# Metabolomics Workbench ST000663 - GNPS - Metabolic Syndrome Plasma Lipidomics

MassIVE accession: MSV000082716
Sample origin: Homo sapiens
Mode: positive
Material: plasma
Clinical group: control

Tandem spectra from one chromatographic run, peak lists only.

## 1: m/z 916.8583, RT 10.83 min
- s over 30%: 617.547; 603.531; 619.560; 615.533
- m 10 to 30%: 898.890; 601.515; 629.549; 899.799
- w up to 10%: 643.562; 591.534; 605.550; 575.499; 614.623; 589.514; 264.268; 634.648; 593.552; 631.563; 645.579; 339.287

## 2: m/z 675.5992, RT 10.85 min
- s over 30%: 675.602; 369.349
- m 10 to 30%: 658.464
- w up to 10%: 528.295; 184.073; 387.314; 600.278; 563.478; 546.306; 285.258; 472.234; 467.386; 345.278; 131.083; 373.307; 81.074; 257.214; 229.195; 221.139

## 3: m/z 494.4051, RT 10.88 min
- s over 30%: 102.128; 103.132; 494.411
- w up to 10%: 477.259; 413.094; 60.089; 88.114

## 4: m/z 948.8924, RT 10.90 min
- s over 30%: 948.888
- m 10 to 30%: 88.114; 605.547
- w up to 10%: 603.533; 607.561; 830.710; 631.565; 577.522; 575.508; 579.527; 100.114; 59.062; 931.922; 945.825; 887.787; 579.549

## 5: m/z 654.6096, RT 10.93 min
- s over 30%: 369.352
- m 10 to 30%: 325.213; 654.610
- w up to 10%: 147.115; 381.361; 487.344; 189.169; 369.379; 367.328; 487.312; 109.105; 161.134; 243.209

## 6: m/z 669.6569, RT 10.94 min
- s over 30%: 370.355; 369.352
- w up to 10%: 147.117; 161.132; 259.242; 175.148; 287.274; 135.118; 243.210; 215.179; 233.227; 189.163; 203.179; 149.133; 162.135; 273.258; 244.216

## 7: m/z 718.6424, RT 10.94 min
- s over 30%: 369.351; 718.652; 184.077
- m 10 to 30%: 397.382; 243.224

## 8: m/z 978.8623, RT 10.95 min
- s over 30%: 978.868
- m 10 to 30%: 677.570; 605.545
- w up to 10%: 679.597; 601.513; 631.573; 830.702; 629.543; 267.262; 633.589; 102.129; 633.550; 575.505; 88.114; 339.292; 599.500; 655.544; 577.500; 605.584; 961.826; 960.719; 918.597

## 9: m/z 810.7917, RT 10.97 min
- s over 30%: 750.576; 537.522; 370.354
- m 10 to 30%: 184.072; 369.354; 810.783
- w up to 10%: 768.602; 321.209; 551.512; 381.225; 339.222; 322.214; 537.481; 565.569; 135.118; 808.027; 793.771; 749.542; 147.118; 287.271; 149.131; 339.208

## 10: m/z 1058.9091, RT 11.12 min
- s over 30%: 391.283; 1058.916
- m 10 to 30%: 149.023
- w up to 10%: 607.567; 279.160; 998.792; 408.310; 1042.019; 605.544; 633.579; 759.740; 713.639; 605.563; 261.148; 369.352; 338.268; 1041.897; 603.522; 976.844; 167.035; 88.114; 577.521

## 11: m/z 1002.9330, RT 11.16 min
- s over 30%: 1002.931
- m 10 to 30%: 88.115
- w up to 10%: 925.780; 943.786; 59.064

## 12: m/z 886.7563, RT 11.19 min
- s over 30%: 886.762
- m 10 to 30%: 165.091; 429.374
- w up to 10%: 458.400; 589.520; 179.108; 883.932

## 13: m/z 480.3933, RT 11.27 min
- s over 30%: 88.114; 89.116
- m 10 to 30%: 480.393; 223.060; 102.129
- w up to 10%: 272.008; 445.371; 90.120; 281.051

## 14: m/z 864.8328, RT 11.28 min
- s over 30%: 591.567; 565.550; 864.826
- m 10 to 30%: 563.535; 577.522; 847.803
- w up to 10%: 579.531; 565.512; 549.506; 369.340; 647.635; 605.547; 579.569; 577.492; 593.612; 593.580; 309.316; 806.570; 565.474; 847.616

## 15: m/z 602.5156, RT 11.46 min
- s over 30%: 602.521; 88.113; 537.245; 525.208
- w up to 10%: 483.371; 272.941; 195.119; 525.231; 102.128

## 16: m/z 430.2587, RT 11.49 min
- s over 30%: 165.090; 166.093; 163.117; 373.313; 149.026; 88.112; 88.116; 135.082; 369.892; 192.110; 177.127
- m 10 to 30%: 369.945; 178.096
- w up to 10%: 191.107; 177.090; 58.085

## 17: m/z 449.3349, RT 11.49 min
- s over 30%: 59.063; 449.335
- w up to 10%: 102.125

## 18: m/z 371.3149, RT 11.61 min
- s over 30%: 268.977; 371.314; 266.976
- m 10 to 30%: 194.959; 59.061; 326.000; 251.022; 202.947; 354.167; 194.968; 101.059; 308.969
- w up to 10%: 88.110

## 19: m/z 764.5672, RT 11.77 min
- s over 30%: 764.568; 579.533
- m 10 to 30%: 102.128
- w up to 10%: 623.506; 327.297; 747.522; 746.500; 184.069; 413.280; 623.529; 579.575; 369.363; 253.246; 88.112

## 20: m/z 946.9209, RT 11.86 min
- s over 30%: 647.632; 946.913; 673.647
- m 10 to 30%: 929.887; 649.647
- w up to 10%: 603.531; 369.351; 577.517; 645.615; 675.662; 649.586; 575.505; 561.492; 621.625

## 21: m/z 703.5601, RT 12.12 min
- s over 30%: 703.562
- m 10 to 30%: 615.473; 685.550
- w up to 10%: 335.218; 184.072; 563.435; 247.130; 614.465; 632.479; 317.207; 686.552; 599.444; 372.104; 356.072; 355.066; 446.118; 445.128; 371.099; 195.096; 281.049; 319.227; 685.600

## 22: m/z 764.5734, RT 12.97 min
- s over 30%: 764.568
- m 10 to 30%: 579.533; 102.128

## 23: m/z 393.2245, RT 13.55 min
- s over 30%: 149.023; 150.026; 151.028
- m 10 to 30%: 272.938; 167.035
- w up to 10%: 168.038; 280.164; 281.166; 169.038; 290.952; 57.072; 271.937; 71.088; 113.132; 121.027; 333.019; 332.955; 262.148; 114.134; 376.263; 72.091; 315.013

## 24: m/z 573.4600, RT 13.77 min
- s over 30%: 573.464
- m 10 to 30%: 59.063
- w up to 10%: 182.190; 513.163; 513.139; 413.258; 88.115; 513.207

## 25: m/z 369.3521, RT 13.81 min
- s over 30%: 266.980; 369.350
- m 10 to 30%: 164.953; 192.960; 182.963
- w up to 10%: 161.131; 311.126; 327.080; 178.961; 233.227; 175.147; 221.000; 147.119; 135.117; 88.112; 149.022; 249.038; 203.177; 204.986; 259.243; 149.131; 220.976

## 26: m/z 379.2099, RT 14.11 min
- s over 30%: 214.954; 149.024; 258.961; 256.966
- m 10 to 30%: 275.012; 172.944; 336.968; 232.965; 319.009
- w up to 10%: 257.003; 300.884; 102.129; 88.114; 316.928; 256.994; 55.057

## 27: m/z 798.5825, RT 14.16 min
- s over 30%: 391.284
- m 10 to 30%: 149.023; 798.583
- w up to 10%: 279.157; 167.033; 261.149; 113.132; 408.313; 184.075

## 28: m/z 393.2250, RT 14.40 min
- s over 30%: 149.023; 150.027; 151.029
- m 10 to 30%: 272.938; 168.038
- w up to 10%: 167.034; 169.040; 281.165; 71.087; 121.027; 57.072; 280.164; 113.133; 263.154; 311.120; 290.946; 122.035; 279.157; 58.076; 333.028; 72.090; 128.954

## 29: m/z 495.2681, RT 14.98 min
- s over 30%: 413.265
- m 10 to 30%: 495.270
- w up to 10%: 301.144; 102.128; 374.935

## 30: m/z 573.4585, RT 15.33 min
- s over 30%: 573.460; 59.063
- w up to 10%: 513.195; 182.190; 415.269; 413.257; 88.115; 183.189; 513.223
